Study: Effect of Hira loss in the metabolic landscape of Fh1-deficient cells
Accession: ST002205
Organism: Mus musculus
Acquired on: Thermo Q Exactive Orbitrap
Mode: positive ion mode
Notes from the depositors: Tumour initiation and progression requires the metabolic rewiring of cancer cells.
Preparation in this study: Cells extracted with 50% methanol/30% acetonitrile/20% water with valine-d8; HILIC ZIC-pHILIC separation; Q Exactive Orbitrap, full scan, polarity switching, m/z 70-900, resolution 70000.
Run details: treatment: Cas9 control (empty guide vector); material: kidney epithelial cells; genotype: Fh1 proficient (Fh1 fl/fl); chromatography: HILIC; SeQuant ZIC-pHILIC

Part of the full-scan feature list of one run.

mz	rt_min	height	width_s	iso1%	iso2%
130.086	14.67	1.5e7	6	6	-
147.113	14.69	4.3e7	12	7	1
358.200	14.69	2.6e7	12	16	4
112.087	14.69	6.9e6	23	-	-
423.182	14.71	8.1e6	18	14	8
124.087	14.76	3.1e6	11	-	-
79.021	14.78	3.2e6	33	-	-
104.070	14.84	6.8e6	11	-	-
175.119	15.04	2.2e8	15	6	-
386.206	15.04	2.0e7	14	14	4
176.116	15.06	3.1e6	15	22	-
104.071	15.17	7.0e6	7	-	-
112.087	15.17	6.7e6	16	-	-
83.060	15.17	3.5e6	15	6	-
331.002	15.23	5.3e6	345	12	-
101.071	15.35	7.1e6	16	-	-
95.060	15.35	4.2e6	13	-	-
83.060	15.35	3.4e6	25	-	-
79.021	15.35	3.1e6	50	-	-
101.071	15.48	6.0e6	9	-	-
329.005	15.56	1.7e7	345	10	-
95.060	15.60	3.9e6	14	-	-
104.071	15.70	7.2e6	27	-	-
101.071	15.70	7.0e6	13	-	-
83.060	15.70	3.4e6	14	-	-
101.071	15.84	5.8e6	8	-	-
112.087	16.07	7.1e6	19	-	-
79.021	16.07	3.0e6	9	-	-
104.071	16.09	6.6e6	9	-	-
101.071	16.09	6.6e6	23	-	-
95.060	16.09	4.4e6	32	-	-
83.060	16.09	2.9e6	13	-	-
112.087	16.19	6.2e6	12	-	-
112.087	16.34	5.9e6	5	-	-
199.169	16.36	3.3e6	309	-	-
445.164	16.46	3.3e6	25	16	-
112.087	16.52	7.4e6	18	-	-
101.071	16.52	6.5e6	9	-	-
95.060	16.52	4.8e6	14	-	-
79.021	16.52	3.5e6	12	-	-
327.007	16.54	1.8e7	413	10	-
250.051	16.54	6.1e6	24	-	-
234.077	16.58	2.8e7	63	7	5
146.165	16.58	1.4e7	28	-	-
212.033	16.75	7.2e6	15	-	-
252.928	16.77	1.6e7	15	-	-
106.972	16.77	4.3e6	16	-	-
105.042	16.77	3.6e6	8	7	-
274.935	16.77	3.4e6	16	3	-
442.900	16.77	2.9e6	13	4	-
296.918	16.79	3.0e7	15	-	-
402.882	16.79	2.2e7	13	5	4
380.900	16.79	1.9e7	14	5	3
486.864	16.79	1.2e7	13	7	4
548.865	16.79	1.1e7	13	7	4
632.847	16.79	9.3e6	13	8	6
570.847	16.79	9.1e6	13	9	4
716.829	16.79	7.6e6	10	12	5
654.829	16.79	6.1e6	13	8	5
800.811	16.79	5.9e6	10	11	-
694.847	16.79	4.6e6	10	12	7
676.810	16.79	4.1e6	13	12	3
738.810	16.79	4.0e6	10	10	-
884.793	16.79	3.8e6	10	13	-
128.953	16.81	4.4e8	16	1	1
234.918	16.81	1.1e8	15	3	1
168.946	16.81	8.1e7	16	1	1
274.910	16.81	7.9e7	14	2	2
318.900	16.81	4.4e7	14	4	2
340.882	16.81	3.4e7	13	4	2
380.874	16.81	2.0e7	13	4	2
424.864	16.81	1.5e7	13	5	3
446.846	16.81	1.5e7	13	7	3
464.882	16.81	1.4e7	13	6	3
208.938	16.81	1.3e7	15	-	-
486.838	16.81	8.6e6	11	6	4
552.810	16.81	8.2e6	11	6	4
508.846	16.81	7.2e6	11	7	2
314.902	16.81	6.1e6	14	-	-
358.892	16.81	5.7e6	14	2	-
592.828	16.81	5.4e6	11	7	-
530.828	16.81	4.8e6	11	6	-
636.792	16.81	3.9e6	10	11	-
614.810	16.81	3.6e6	13	9	7
420.867	16.81	3.0e6	13	-	-
526.883	16.83	1.3e7	13	7	4
212.936	16.83	7.0e6	15	3	-
610.865	16.83	5.4e6	13	11	5
358.918	16.83	4.6e6	15	6	-
822.793	16.83	3.3e6	10	-	-
105.042	16.85	3.3e6	9	-	-
78.956	16.91	7.8e6	5	-	-
356.855	16.92	6.7e6	8	4	7
396.848	16.92	4.8e6	8	-	-
418.856	16.92	3.9e6	8	-	-
480.856	16.92	3.5e6	8	6	6
250.891	16.94	2.8e7	9	2	7
184.920	16.94	2.2e7	9	1	8
290.884	16.94	1.6e7	9	3	6
334.874	16.94	1.1e7	8	3	7
312.892	16.94	6.8e6	8	4	6
396.874	16.94	4.7e6	9	4	5
542.857	16.94	3.5e6	8	8	9
268.902	16.96	4.4e6	9	4	7
372.829	16.96	3.3e6	8	-	-
144.927	16.98	1.0e8	12	1	7
78.956	16.98	1.3e7	5	-	-
306.858	16.98	6.7e6	9	3	13
350.847	16.98	4.7e6	9	4	13
328.866	16.98	3.3e6	9	-	-
266.865	17.00	1.4e7	9	2	13
200.894	17.00	1.0e7	10	-	-
160.901	17.02	4.2e7	10	1	15
282.839	17.02	5.4e6	8	2	20
94.930	17.06	7.6e6	12	-	-
176.875	17.06	6.8e6	10	-	-
79.021	17.08	2.9e6	7	-	-
101.071	17.10	3.1e6	12	-	-
250.051	17.20	2.9e7	32	7	-
101.071	17.29	5.1e6	12	-	-
146.165	17.31	1.6e7	135	0	-
112.087	17.31	6.9e6	20	-	-
95.060	17.31	4.4e6	27	6	-
104.071	17.31	3.1e6	17	-	-
112.087	17.43	5.8e6	7	-	-
101.071	17.43	4.1e6	9	-	-
112.087	17.51	7.7e6	15	-	-
101.071	17.51	5.5e6	8	5	-
104.071	17.51	4.3e6	18	-	-
79.021	17.51	3.8e6	24	-	-
101.071	17.73	4.1e6	31	-	-
104.071	17.79	3.4e6	11	-	-
79.021	17.85	3.4e6	30	-	-
112.087	18.06	5.9e6	12	-	-
101.071	18.18	4.4e6	8	-	-
95.060	18.18	3.9e6	19	-	-
79.021	18.18	3.7e6	8	-	-
101.071	18.36	4.4e6	12	-	-
112.087	18.44	6.3e6	24	-	-
104.071	18.44	4.4e6	11	-	-
95.060	18.44	4.2e6	9	-	-
79.021	18.46	3.9e6	14	3	-
271.143	18.48	3.7e6	21	-	-
101.071	18.52	4.1e6	33	-	-
104.071	18.58	4.0e6	9	-	-
95.060	18.65	4.0e6	14	-	-
112.087	18.73	6.0e6	25	6	-
104.070	18.75	3.2e6	7	-	-
79.021	18.95	4.1e6	34	3	-
104.071	19.03	3.3e6	9	7	-
104.071	19.09	4.3e6	9	-	-
95.060	19.09	3.7e6	8	-	-
79.021	19.09	3.7e6	6	-	-
101.071	19.15	3.7e6	21	-	-
79.021	19.26	3.8e6	8	-	-
95.060	19.26	3.4e6	14	-	-
112.087	19.28	6.3e6	25	-	-
101.071	19.28	3.9e6	11	-	-
104.070	19.28	3.8e6	27	-	-
445.164	19.30	6.5e6	124	-	-
112.087	19.38	4.8e6	5	-	-
423.182	19.40	3.9e6	83	16	-
112.087	19.44	5.2e6	21	-	-
79.021	19.62	5.0e6	26	-	-
104.070	19.68	3.9e6	15	-	-
101.071	19.68	3.6e6	21	-	-
95.060	19.68	3.3e6	12	-	-
79.021	19.78	4.0e6	11	-	-
112.087	19.78	3.4e6	15	-	-
104.070	19.89	3.2e6	5	-	-
423.182	20.51	3.6e6	31	15	9
104.070	20.51	3.5e6	6	-	-
95.060	20.53	3.2e6	5	-	-
79.021	20.57	3.5e6	15	-	-
104.070	20.59	3.9e6	8	-	-
95.060	20.72	3.8e6	12	-	-
95.060	20.78	3.9e6	12	-	-
212.095	20.80	3.4e8	72	7	5
146.165	20.80	8.6e6	40	8	-
304.248	20.80	7.3e6	258	-	-
95.060	20.94	5.0e6	7	-	-
276.195	20.94	4.3e6	28	18	1
104.071	21.00	4.9e6	12	-	-
95.060	21.00	4.9e6	9	-	-
199.169	21.00	4.6e6	284	-	-
101.071	21.00	4.6e6	21	-	-
104.071	21.10	4.6e6	11	-	-
112.087	21.21	1.1e7	34	5	17
101.071	21.21	6.6e6	14	-	-
79.021	21.21	4.0e6	21	-	-
88.076	21.21	3.0e6	32	4	-
95.060	21.23	6.7e6	31	-	-
112.087	21.29	8.5e6	47	-	-
101.071	21.49	6.2e6	7	-	-
144.982	21.49	5.1e6	38	-	-
124.087	21.88	3.2e6	13	-	-
101.071	21.90	5.9e6	25	-	-
101.071	22.16	7.9e6	13	-	-
112.087	22.18	5.8e6	14	-	-
104.071	22.18	4.3e6	60	-	-
